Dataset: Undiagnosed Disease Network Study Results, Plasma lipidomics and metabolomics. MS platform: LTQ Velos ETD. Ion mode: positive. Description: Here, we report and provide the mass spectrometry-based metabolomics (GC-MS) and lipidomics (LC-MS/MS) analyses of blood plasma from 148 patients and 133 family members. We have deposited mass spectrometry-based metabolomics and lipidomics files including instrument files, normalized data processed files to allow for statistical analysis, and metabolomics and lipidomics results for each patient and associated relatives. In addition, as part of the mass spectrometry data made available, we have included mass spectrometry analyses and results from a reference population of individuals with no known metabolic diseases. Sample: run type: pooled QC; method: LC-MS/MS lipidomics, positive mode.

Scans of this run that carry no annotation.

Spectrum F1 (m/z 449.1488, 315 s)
393.1165(100%), 431.3613(19%), 432.3140(6%), 389.2791(5%), 319.2437(3%)

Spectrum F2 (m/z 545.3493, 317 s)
536.2313(100%), 528.1938(22%), 536.9202(21%), 527.2006(17%), 300.2650(11%),
507.4674(7%), 344.0039(5%), 487.3533(4%), 492.0668(4%), 537.6361(4%),
423.4498(4%), 468.3517(4%), 510.4276(4%), 321.7612(3%)

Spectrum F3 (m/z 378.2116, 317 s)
361.2123(100%), 99.0537(81%), 360.3525(74%), 115.1301(61%), 157.0869(53%),
101.1288(41%), 113.1408(37%), 343.2553(32%), 248.1496(32%), 123.0748(29%),
322.2096(24%), 359.4233(24%), 159.1908(15%), 318.3239(15%), 155.1626(13%),
137.0762(13%), 327.2360(12%), 127.0650(11%), 321.2897(10%), 289.3027(9%),
231.1462(8%), 139.1709(8%), 264.2852(7%), 143.1212(7%), 107.1335(7%),
181.1938(7%), 227.1429(6%), 295.3323(6%), 319.3275(6%), 92.9845(6%),
151.1893(6%), 129.1031(6%)

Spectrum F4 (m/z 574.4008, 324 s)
565.2658(100%), 557.3878(92%), 556.4797(57%), 539.3257(48%), 566.0568(30%),
555.5569(14%), 497.3001(12%), 514.4225(12%), 521.3795(9%), 401.3288(9%),
527.5961(8%), 444.3919(8%), 499.3931(8%), 516.3188(7%), 184.1551(7%),
344.3367(7%), 538.3129(6%), 479.3097(6%), 500.4742(6%), 529.4210(6%),
523.5517(6%), 255.2466(5%), 487.4102(5%), 513.5685(5%), 153.1061(5%),
511.4494(5%), 526.8484(5%), 515.3569(5%), 123.0119(5%), 383.3709(5%),
355.0295(4%), 313.2564(4%), 359.2970(4%), 269.1041(4%), 295.2612(4%),
322.0740(4%)

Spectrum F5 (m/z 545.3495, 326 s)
527.2599(100%), 536.4508(87%), 479.0194(36%), 485.3307(34%), 528.4852(31%),
457.4246(24%), 525.2811(22%), 427.3856(22%), 415.2526(21%), 375.2813(21%),
383.1562(19%), 487.4348(17%), 537.1347(15%), 489.4306(15%), 361.3785(15%),
454.5495(14%), 355.2499(13%), 469.3785(13%), 315.2959(13%), 396.3545(13%),
417.4387(11%), 283.1396(11%), 341.3998(11%), 243.1914(10%), 483.2159(10%),
434.4709(10%), 339.2033(10%), 325.3114(9%), 451.3614(9%), 349.2075(9%),
509.4451(9%), 245.1891(8%), 207.1004(8%), 500.2429(8%), 309.3435(8%),
327.2853(8%)

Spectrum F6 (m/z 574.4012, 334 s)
557.3315(100%), 556.5172(56%), 539.3152(35%), 565.1492(27%), 555.5663(18%),
566.1705(10%), 538.6238(10%), 444.3932(10%), 516.4108(9%), 497.2114(9%),
511.3188(8%), 487.5033(8%), 343.3854(7%), 123.0798(7%), 486.5147(7%),
493.3390(6%), 521.0381(6%), 295.1028(6%), 499.4387(6%), 313.1849(6%),
327.2283(6%), 514.4357(6%), 271.1766(6%), 401.2997(5%), 267.2352(5%),
443.4129(5%), 367.0776(5%), 184.0480(5%), 195.1657(5%), 351.2991(5%),
155.1925(5%), 523.4031(5%), 355.1994(5%), 370.3118(5%), 529.4329(4%),
479.3949(4%)

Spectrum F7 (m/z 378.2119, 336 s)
360.3224(100%), 361.2111(86%), 99.0724(70%), 115.1504(56%), 157.1229(52%),
123.1461(49%), 322.2386(48%), 248.1415(47%), 111.0436(41%), 113.1069(33%),
101.0747(33%), 141.1578(32%), 321.1942(26%), 359.4312(24%), 318.3211(20%),
290.2775(19%), 315.1876(16%), 231.1188(16%), 343.2545(15%), 142.1110(14%),
85.1071(14%), 155.1674(13%), 137.1570(12%), 121.1084(11%), 125.1263(11%),
295.2954(11%), 131.0714(10%), 289.1649(10%), 320.2497(10%), 311.3000(9%),
195.1726(9%), 262.3247(9%), 306.3480(9%), 139.0457(8%), 171.2059(8%),
363.2869(8%)

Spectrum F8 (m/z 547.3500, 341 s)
529.4194(100%), 530.4188(61%), 528.4832(22%), 487.3596(22%), 417.3080(14%),
538.2526(13%), 488.4091(11%), 511.3607(11%), 459.1568(10%), 501.4181(10%),
503.3868(9%), 512.3496(8%), 489.2829(8%), 403.3179(6%), 374.1971(5%),
377.1894(5%), 449.2448(5%), 473.1542(5%), 289.2391(5%), 345.2260(5%),
339.4065(5%), 373.2420(5%), 485.3885(5%), 313.2722(5%), 389.2426(4%),
123.0298(4%), 515.3444(4%), 387.4097(4%), 443.3136(4%), 427.2897(4%),
433.2656(4%), 177.2100(4%), 343.1175(4%), 357.2903(4%), 524.4292(4%),
375.1632(4%)

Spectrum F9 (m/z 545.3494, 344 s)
527.4152(100%), 528.3098(68%), 273.3093(36%), 510.4009(36%), 414.9886(36%),
485.3304(32%), 487.3083(28%), 526.5360(26%), 186.1783(19%), 255.2231(18%),
483.4226(18%), 471.3171(17%), 425.2251(16%), 407.2075(15%), 313.1839(14%),
431.4824(14%), 197.1562(13%), 441.4346(13%), 442.4453(12%), 383.9514(12%),
528.9236(12%), 163.0918(11%), 268.2494(11%), 184.1825(11%), 369.3373(10%),
295.0854(10%), 204.9855(10%), 429.2400(9%), 169.1897(9%), 316.3268(8%),
386.3183(8%), 439.3414(8%), 437.5244(8%), 301.2205(8%), 482.1243(8%),
419.4736(7%)

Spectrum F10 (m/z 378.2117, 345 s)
360.3169(100%), 361.2847(79%), 99.1320(66%), 115.0791(58%), 113.0685(56%),
248.2045(51%), 157.0628(46%), 97.0416(44%), 111.0683(33%), 141.0726(30%),
123.0765(28%), 155.0660(20%), 318.1484(19%), 109.1151(19%), 322.1483(17%),
137.0629(16%), 359.3904(16%), 289.1984(15%), 343.2395(15%), 142.0986(14%),
231.1293(13%), 171.1391(12%), 321.1742(12%), 290.3377(11%), 124.1087(11%),
121.1166(10%), 181.2261(10%), 327.1164(9%), 153.1305(9%), 304.0289(8%),
334.2488(8%), 287.3439(7%), 280.0321(7%), 320.2830(7%), 138.9750(7%),
163.1015(6%)

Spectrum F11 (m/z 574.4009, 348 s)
556.4263(100%), 557.3700(81%), 539.2655(27%), 555.5464(15%), 401.3295(7%),
497.3593(6%), 514.2386(6%), 416.4042(5%), 319.1953(4%), 417.3228(4%),
521.3662(4%), 415.2848(4%), 444.2274(3%), 523.5447(3%), 277.2614(3%),
511.3191(3%)

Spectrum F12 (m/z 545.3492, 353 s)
527.6355(100%), 545.3524(83%), 528.4328(36%), 510.3762(34%), 526.4482(31%),
536.8530(17%), 485.3462(15%), 184.1405(15%), 415.3617(12%), 469.3497(12%),
468.7241(11%), 501.4548(11%), 196.9881(10%), 457.3612(10%), 483.3231(9%),
509.5087(9%), 327.3615(8%), 185.9800(8%), 271.2256(8%), 325.2324(8%),
335.3390(8%), 329.3141(8%), 441.3132(7%), 412.1551(7%), 499.4782(7%),
455.1765(7%), 537.5032(6%), 397.0029(6%), 355.1702(6%), 372.1793(6%),
272.1841(6%), 349.4186(5%), 341.1978(5%), 371.2578(5%), 357.3950(5%),
482.5723(5%)

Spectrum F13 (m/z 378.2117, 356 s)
360.2885(100%), 361.2058(66%), 99.1016(43%), 248.1463(41%), 115.0548(34%),
123.0714(33%), 157.1029(33%), 113.0907(29%), 101.0677(25%), 111.0718(22%),
141.1228(20%), 322.2336(19%), 155.1903(19%), 342.3003(18%), 343.1576(16%),
359.2867(13%), 159.0743(12%), 137.0637(12%), 318.1192(10%), 171.1350(10%),
320.2985(10%), 332.3458(10%), 191.1516(9%), 169.1456(8%), 142.0108(8%),
311.3008(7%), 131.1502(7%), 290.3503(6%), 151.1771(6%), 315.2728(6%),
127.1125(6%), 139.1090(6%), 147.1515(6%), 195.1966(6%), 181.2115(6%),
203.1548(5%)

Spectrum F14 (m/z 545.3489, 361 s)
526.4505(100%), 527.4232(81%), 528.3284(24%), 484.7520(11%), 184.1371(11%),
427.2463(10%), 415.2303(9%), 524.4316(9%), 510.4356(9%), 501.5225(8%),
511.4000(7%), 341.1864(7%), 186.0784(7%), 387.0442(6%), 455.4457(6%),
339.3789(6%), 375.2551(5%), 401.2033(4%), 183.0905(4%), 372.4308(4%),
500.6557(4%), 191.1456(4%), 468.3237(4%), 457.2415(4%), 181.1364(4%),
150.0134(4%), 359.3672(4%), 426.1658(4%), 403.3664(4%), 225.0893(4%),
185.1175(4%), 139.0723(4%), 175.2204(3%), 253.1998(3%), 490.8689(3%),
272.0228(3%)

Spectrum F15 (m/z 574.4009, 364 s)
557.4310(100%), 539.4103(49%), 556.4313(34%), 451.3608(26%), 555.4822(17%),
538.7761(15%), 487.4301(15%), 171.1474(12%), 401.2480(12%), 497.2984(11%),
529.3839(11%), 444.3831(11%), 499.2474(9%), 193.2480(8%), 345.2252(8%),
311.1937(8%), 513.4142(7%), 483.5104(7%), 419.3963(7%), 511.1573(7%),
269.1183(7%), 431.2844(6%), 481.6847(6%), 305.2735(6%), 123.0959(6%),
516.2676(6%), 227.2587(6%), 271.1698(6%), 488.2856(6%), 151.1747(5%),
179.2040(5%), 565.6947(5%), 479.3550(5%), 205.2294(5%), 283.2415(5%),
355.2420(5%)

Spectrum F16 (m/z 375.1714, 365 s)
319.1093(100%), 375.1717(62%), 263.0467(45%)

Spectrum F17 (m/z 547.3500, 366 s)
529.4795(100%), 530.3904(70%), 487.3561(47%), 528.7972(21%), 459.3474(19%),
488.4716(15%), 489.3395(14%), 417.3245(12%), 501.4487(7%), 515.4254(7%),
347.3136(6%), 503.4492(6%), 538.3010(6%), 512.3732(6%), 165.1058(6%),
511.5394(6%), 307.3803(5%), 377.1616(5%), 432.2942(5%), 374.3613(5%),
461.3097(5%), 473.4016(5%), 485.4148(5%), 268.7506(5%), 443.2488(4%),
297.2854(4%), 431.3643(4%), 248.1552(4%), 496.4457(4%), 123.0845(4%),
505.4272(4%), 471.1972(4%), 435.2608(4%), 389.2338(4%), 343.1951(4%),
490.1745(3%)

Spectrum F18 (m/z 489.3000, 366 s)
472.3455(100%), 433.2364(29%), 471.4080(14%), 432.2513(8%)

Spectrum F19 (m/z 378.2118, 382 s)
361.2327(100%), 360.3765(100%), 115.1013(81%), 99.0509(80%), 113.0958(76%),
101.0494(70%), 157.1737(64%), 141.0619(57%), 123.1532(53%), 248.1835(52%),
111.1242(35%), 318.1976(31%), 109.0681(25%), 137.1161(21%), 311.1921(20%),
342.2578(19%), 195.0812(13%), 320.2845(13%), 169.1350(12%), 159.1817(12%),
125.1138(12%), 336.2927(12%), 171.0981(11%), 332.3937(11%), 277.2540(11%),
327.1596(11%), 191.1792(10%), 131.1387(10%), 151.1783(10%), 153.1491(10%),
181.1353(9%), 163.1543(9%), 227.0925(9%), 363.2415(9%), 165.1413(7%),
287.3388(7%)

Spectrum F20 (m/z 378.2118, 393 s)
360.2827(100%), 361.2738(68%), 99.0461(54%), 248.1057(44%), 113.0312(43%),
115.0490(36%), 97.0482(34%), 157.0681(24%), 101.0851(23%), 318.1302(23%),
359.1899(19%), 141.1596(19%), 342.3647(18%), 169.1609(17%), 95.1065(17%),
109.0384(14%), 171.1588(14%), 320.2173(13%), 155.1359(12%), 129.1073(12%),
343.2345(11%), 321.1832(9%), 125.0909(9%), 137.1691(9%), 142.0677(9%),
159.1642(8%), 335.9736(7%), 327.0540(7%), 290.2611(7%), 139.1302(7%),
287.2520(7%), 332.2526(7%), 235.0963(7%), 319.2371(6%), 315.3665(6%),
300.3044(6%)

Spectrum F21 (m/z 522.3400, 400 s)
184.0731(100%), 185.0768(37%), 186.0774(27%), 104.1065(3%)

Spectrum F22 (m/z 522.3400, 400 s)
504.3641(100%), 184.0866(84%), 185.0664(35%), 503.4114(27%), 186.0551(21%),
502.3767(4%)

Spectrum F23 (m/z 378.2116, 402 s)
360.2936(100%), 361.2589(56%), 99.0683(36%), 248.1711(35%), 115.1547(33%),
157.0279(32%), 359.3911(25%), 113.1124(22%), 123.1197(20%), 343.2901(18%),
141.1182(18%), 101.0038(17%), 111.0671(16%), 318.2085(14%), 231.0389(11%),
155.1527(10%), 137.1471(10%), 139.1647(9%), 169.1617(9%), 131.0168(8%),
142.1242(8%), 290.2752(8%), 127.1523(8%), 125.1288(7%), 195.1470(7%),
191.1986(7%), 289.3210(6%), 251.2936(6%), 315.1344(6%), 208.1923(5%),
307.2233(5%), 332.3317(5%), 121.1223(5%), 163.1792(5%), 159.1218(5%),
287.1588(5%)

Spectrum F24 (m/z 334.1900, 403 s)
316.3753(100%), 317.2059(93%), 115.1299(34%), 97.1217(33%), 101.0950(30%),
169.0986(30%), 99.1323(28%), 157.0517(24%), 149.1047(22%), 111.1457(22%),
113.0879(21%), 171.1185(21%), 215.2242(19%), 299.2314(19%), 274.1626(19%),
124.9130(18%), 315.6634(18%), 166.9877(18%), 298.3383(17%), 109.0861(15%),
280.3273(12%), 131.1176(11%), 204.2330(11%), 271.2039(10%), 257.2256(10%),
203.2124(9%), 259.2310(9%), 306.0254(8%), 150.9951(8%), 139.1164(7%),
127.1429(7%), 292.3561(6%), 246.1855(5%), 303.2800(5%), 276.2513(5%),
278.2478(5%)

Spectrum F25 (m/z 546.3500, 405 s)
184.0732(100%), 104.1067(40%), 185.0768(29%), 186.0775(11%), 105.1099(11%),
546.3451(10%), 527.3327(8%), 528.3351(6%)

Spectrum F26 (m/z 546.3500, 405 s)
527.3831(100%), 528.3679(30%), 184.0879(23%), 185.0690(6%), 529.3810(4%)

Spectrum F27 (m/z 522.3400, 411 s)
184.0732(100%), 104.1068(42%), 185.0769(35%), 186.0776(23%), 522.3452(16%),
105.1100(13%), 504.3351(10%)

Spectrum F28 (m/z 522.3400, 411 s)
504.3958(100%), 503.4200(70%), 184.0694(34%), 185.0871(11%), 186.0840(6%),
502.4878(4%)

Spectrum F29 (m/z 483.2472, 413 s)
184.0732(100%), 483.2481(78%), 104.1068(39%), 146.9818(17%), 464.3135(11%),
337.2735(10%), 185.0768(6%)

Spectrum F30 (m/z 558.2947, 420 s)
499.2991(100%), 540.4706(28%), 541.4001(27%), 502.3326(10%), 539.4762(10%),
523.4745(8%), 549.6947(6%), 506.8456(4%), 497.3673(4%), 283.3475(3%),
498.5315(3%), 500.3657(3%), 372.2708(3%)

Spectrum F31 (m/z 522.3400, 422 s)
184.0731(100%), 461.2036(46%), 104.1067(43%), 185.0767(38%), 186.0775(29%),
522.3459(26%), 105.1099(13%), 167.9793(11%), 504.3351(10%), 458.4084(3%)

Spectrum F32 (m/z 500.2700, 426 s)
439.2723(100%), 457.2674(85%), 482.3512(22%), 483.3476(7%), 439.8828(5%),
457.9619(3%)

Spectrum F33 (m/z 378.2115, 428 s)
360.3597(100%), 361.2224(77%), 99.0667(51%), 97.0966(44%), 123.0661(40%),
115.0773(38%), 113.0791(35%), 157.1298(34%), 248.2220(30%), 141.0195(24%),
290.2882(22%), 359.3980(22%), 111.1467(18%), 343.1799(18%), 318.1592(16%),
142.1879(14%), 319.3858(13%), 109.0573(13%), 342.1558(12%), 320.2519(11%),
139.1738(10%), 289.2860(9%), 125.0221(8%), 231.2306(8%), 317.3163(8%),
93.0913(8%), 235.7915(7%), 137.1236(7%), 174.1437(7%), 127.0516(7%),
356.8039(6%), 107.1190(6%), 335.2747(6%), 185.2163(6%), 233.1285(5%),
159.0854(5%)

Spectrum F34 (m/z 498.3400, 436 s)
184.0732(100%), 185.0769(38%), 186.0777(27%), 104.1068(4%)

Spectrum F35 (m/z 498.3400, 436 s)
184.0831(100%), 480.3566(81%), 479.3845(80%), 185.0585(34%), 186.0594(17%)

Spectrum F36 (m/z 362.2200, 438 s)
345.1490(100%), 344.2390(30%), 99.0773(15%), 113.0500(14%), 97.0560(13%),
156.9992(13%), 141.1273(10%), 306.2700(10%), 326.0522(10%), 101.0988(9%),
302.1444(9%), 123.1374(9%), 343.3186(8%), 327.2231(7%), 115.1078(7%),
221.1700(6%), 111.1376(5%), 181.1413(5%), 243.0727(5%), 85.1130(4%),
232.1664(4%), 267.8920(4%), 137.0472(4%), 165.1021(4%), 132.1320(4%),
285.1156(4%), 264.2925(4%), 139.1664(3%), 250.0801(3%), 133.1305(3%),
304.3221(3%), 127.0193(3%), 275.2882(3%), 259.0634(3%), 125.1294(3%)

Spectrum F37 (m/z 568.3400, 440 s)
509.2631(100%), 104.1068(40%), 568.3371(15%), 146.9818(5%)

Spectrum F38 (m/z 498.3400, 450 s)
184.0731(100%), 104.1067(36%), 185.0767(32%), 186.0775(15%), 498.3451(14%),
105.1099(10%), 480.3346(6%), 479.3317(6%)

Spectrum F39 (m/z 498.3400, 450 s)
479.4648(100%), 184.1999(34%), 480.2689(30%), 185.1266(11%)

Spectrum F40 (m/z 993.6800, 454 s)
184.0731(100%), 497.3427(63%), 104.1067(63%), 498.3448(42%), 496.3395(41%),
185.0767(20%), 479.3316(12%), 105.1099(12%), 478.3287(9%), 480.3344(7%),
186.0775(6%)
